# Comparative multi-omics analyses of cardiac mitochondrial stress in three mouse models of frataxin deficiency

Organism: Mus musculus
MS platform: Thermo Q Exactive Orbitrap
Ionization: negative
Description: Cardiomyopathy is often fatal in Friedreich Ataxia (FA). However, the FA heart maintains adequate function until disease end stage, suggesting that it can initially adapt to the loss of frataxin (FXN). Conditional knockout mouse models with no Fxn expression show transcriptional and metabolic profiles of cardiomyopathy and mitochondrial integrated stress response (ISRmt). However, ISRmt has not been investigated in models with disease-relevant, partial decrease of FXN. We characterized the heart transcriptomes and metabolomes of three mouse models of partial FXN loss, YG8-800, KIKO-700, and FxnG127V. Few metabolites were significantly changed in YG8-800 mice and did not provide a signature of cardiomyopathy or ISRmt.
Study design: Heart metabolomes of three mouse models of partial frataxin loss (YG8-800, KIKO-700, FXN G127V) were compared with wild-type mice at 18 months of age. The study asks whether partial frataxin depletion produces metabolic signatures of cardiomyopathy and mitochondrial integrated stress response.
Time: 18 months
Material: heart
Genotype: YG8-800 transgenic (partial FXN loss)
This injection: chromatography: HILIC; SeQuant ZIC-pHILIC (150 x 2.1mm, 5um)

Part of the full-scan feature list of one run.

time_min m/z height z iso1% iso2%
18.58 172.970 5.8e4 - - -
18.58 328.925 5.8e4 - - -
18.58 119.947 5.4e4 - - -
18.58 183.984 3.8e4 - - -
18.58 173.009 3.8e4 - - -
18.58 194.946 3.5e4 - - -
18.58 207.945 3.2e4 - - -
18.58 393.093 2.9e4 - - -
18.58 184.985 2.3e4 - - -
18.58 168.989 2.2e4 - - -
18.58 158.127 2.1e4 - - -
18.58 176.936 2.0e4 - - -
18.58 335.925 2.0e4 - - -
18.60 395.089 3.4e4 - - -
18.60 176.984 3.4e4 - - -
18.60 139.004 3.2e4 - - -
18.60 118.951 2.5e4 - - -
18.63 129.092 2.8e4 - - -
18.67 174.078 6.2e4 - - -
18.67 176.066 4.4e4 - - -
18.67 137.072 4.1e4 - - -
18.67 204.089 3.8e4 - - -
18.69 217.003 2.4e5 - - -
18.69 114.936 2.4e5 - - -
18.69 249.978 1.6e5 - - -
18.69 116.934 1.4e5 - - -
18.69 188.031 9.8e4 - - -
18.69 77.014 7.2e4 - - -
18.69 204.026 7.0e4 - - -
18.69 214.083 5.9e4 - - -
18.69 118.051 5.9e4 - - -
18.69 195.089 5.7e4 - - -
18.69 199.062 5.7e4 - - -
18.69 130.931 5.6e4 - - -
18.69 169.037 5.2e4 - - -
18.69 117.046 5.0e4 - - -
18.69 86.008 4.4e4 - - -
18.69 174.992 4.3e4 - - -
18.71 76.004 5.0e4 - - -
18.71 279.073 3.0e4 - - -
18.75 232.975 2.1e5 - - -
18.78 236.971 1.2e5 - - -
18.78 185.020 6.3e4 - - -
18.78 291.989 5.8e4 - - -
18.78 161.020 4.6e4 - - -
18.80 172.025 1.9e5 - - -
18.80 99.056 7.4e4 - - -
18.80 92.014 5.0e4 - - -
18.80 260.052 4.8e4 - - -
18.80 231.978 4.7e4 - - -
18.80 99.021 4.1e4 - - -
18.82 158.009 1.1e5 - - -
18.82 86.000 8.0e4 - - -
18.82 93.046 5.3e4 - - -
18.84 127.999 2.3e5 - - -
18.84 143.010 1.8e5 - - -
18.84 146.009 1.2e5 - - -
18.84 158.021 8.9e4 - - -
18.84 140.010 7.9e4 - - -
18.84 190.036 7.0e4 - - -
18.84 200.031 7.0e4 - - -
18.84 81.009 6.4e4 - - -
18.84 130.999 6.3e4 - - -
18.84 233.041 6.0e4 - - -
18.84 122.072 5.1e4 - - -
18.84 178.073 4.8e4 - - -
18.84 216.062 4.7e4 - - -
18.84 280.069 4.5e4 - - -
18.84 242.078 4.4e4 - - -
18.86 164.020 6.0e4 - - -
18.86 235.047 3.7e4 - - -
18.86 202.036 3.7e4 - - -
18.88 100.029 4.3e4 - - -
18.90 157.025 2.8e5 - - -
18.90 156.030 2.8e5 - - -
18.90 124.004 1.8e5 - - -
18.90 148.025 1.7e5 - - -
18.90 175.036 8.1e4 - - -
18.90 245.052 6.4e4 - - -
18.90 126.965 6.0e4 - - -
18.90 101.007 4.8e4 - - -
18.90 157.971 4.6e4 - - -
18.90 264.074 3.4e4 - - -
18.92 100.999 2.0e5 - - -
18.92 115.999 1.7e5 - - -
18.92 229.046 6.5e4 - - -
18.92 205.046 5.6e4 - - -
18.92 86.008 5.3e4 - - -
18.92 218.042 5.2e4 - - -
18.92 100.016 4.5e4 - - -
18.94 118.998 1.8e5 - - -
18.94 176.020 5.3e4 - - -
18.96 160.025 1.8e5 - - -
18.98 187.036 1.6e5 - - -
18.98 215.031 6.3e4 - - -
18.98 230.042 6.1e4 - - -
18.98 145.014 5.8e4 - - -
18.98 257.053 5.6e4 - - -
18.98 103.040 5.6e4 - - -
18.98 98.028 5.5e4 - - -
18.98 97.988 4.4e4 - - -
18.98 143.071 4.3e4 - - -
18.98 238.047 4.2e4 - - -
19.05 149.009 2.5e5 - - -
19.05 116.983 1.3e5 - - -
19.05 100.988 1.0e5 - - -
19.07 139.999 9.7e4 - - -
19.07 133.025 8.6e4 - - -
19.07 173.020 7.8e4 - - -
19.07 86.001 6.9e4 - - -
19.07 119.010 6.2e4 - - -
19.09 142.014 2.6e5 - - -
19.09 121.028 2.5e5 - - -
19.09 159.041 2.5e5 - - -
19.09 145.025 2.5e5 - - -
19.09 105.019 2.4e5 - - -
19.09 212.068 2.2e5 - - -
19.09 184.036 2.2e5 - - -
19.09 210.052 2.1e5 - - -
19.09 80.002 2.1e5 - - -
19.09 158.057 2.1e5 - - -
19.09 109.015 2.1e5 - - -
19.09 118.005 2.0e5 - - -
19.09 122.000 2.0e5 - - -
19.09 128.010 1.8e5 - - -
19.09 114.936 1.8e5 - - -
19.09 172.958 1.7e5 - - -
19.09 112.023 1.6e5 - - -
19.09 204.052 1.6e5 - - -
19.09 178.026 1.6e5 - - -
19.09 155.010 1.6e5 - - -
19.09 196.036 1.6e5 - - -
19.09 158.046 1.6e5 - - -
19.09 144.041 1.5e5 - - -
19.09 174.041 1.5e5 - - -
19.09 175.026 1.4e5 - - -
19.09 121.016 1.3e5 - - -
19.09 172.036 1.3e5 - - -
19.09 228.062 1.3e5 - - -
19.09 226.083 1.3e5 - - -
19.09 199.036 1.2e5 - - -
19.09 240.063 1.1e5 - - -
19.09 170.065 1.1e5 - - -
19.09 172.073 1.1e5 - - -
19.09 147.041 1.1e5 - - -
19.09 256.057 1.1e5 - - -
19.09 107.997 1.1e5 - - -
19.09 253.058 1.1e5 - - -
19.09 156.049 1.1e5 - - -
19.09 199.047 1.0e5 - - -
19.09 181.026 9.7e4 - - -
19.09 201.052 9.6e4 - - -
19.09 265.058 9.3e4 - - -
19.09 131.010 9.2e4 - - -
19.09 217.046 8.8e4 - - -
19.09 242.042 8.3e4 - - -
19.09 133.999 8.1e4 - - -
19.09 141.041 7.9e4 - - -
19.09 227.078 7.5e4 - - -
19.09 118.051 7.2e4 - - -
19.11 103.015 2.2e5 - - -
19.11 124.999 1.8e5 - - -
19.11 146.046 1.3e5 - - -
19.11 136.999 1.0e5 - - -
19.11 109.999 8.1e4 - - -
19.11 269.053 7.7e4 - - -
19.11 197.031 7.7e4 - - -
19.11 279.073 7.2e4 - - -
19.11 213.052 6.7e4 - - -
19.13 107.012 1.4e5 - - -
19.13 151.040 7.0e4 - - -
19.15 183.041 2.5e5 - - -
19.15 185.057 2.4e5 - - -
19.15 153.041 1.9e5 - - -
19.15 126.056 1.7e5 - - -
19.15 104.035 1.6e5 - - -
19.15 179.046 1.5e5 - - -
19.15 183.052 1.5e5 - - -
19.15 139.062 1.4e5 - - -
19.15 225.063 1.4e5 - - -
19.15 237.063 1.3e5 - - -
19.15 181.037 1.3e5 - - -
19.15 251.078 1.2e5 - - -
19.15 239.078 1.1e5 - - -
19.15 234.063 1.1e5 - - -
19.15 145.062 1.1e5 - - -
19.15 71.014 1.0e5 - - -
19.15 105.009 1.0e5 - - -
19.15 147.020 1.0e5 - - -
19.15 106.005 9.8e4 - - -
19.15 103.017 9.1e4 - - -
19.15 249.063 8.4e4 - - -
19.15 255.073 8.2e4 - - -
19.15 145.041 8.1e4 - - -
19.15 283.068 7.0e4 - - -
19.17 159.031 2.8e5 - - -
19.17 188.058 2.8e5 - - -
19.17 192.041 2.8e5 - - -
19.17 123.031 2.8e5 - - -
19.17 181.073 2.7e5 - - -
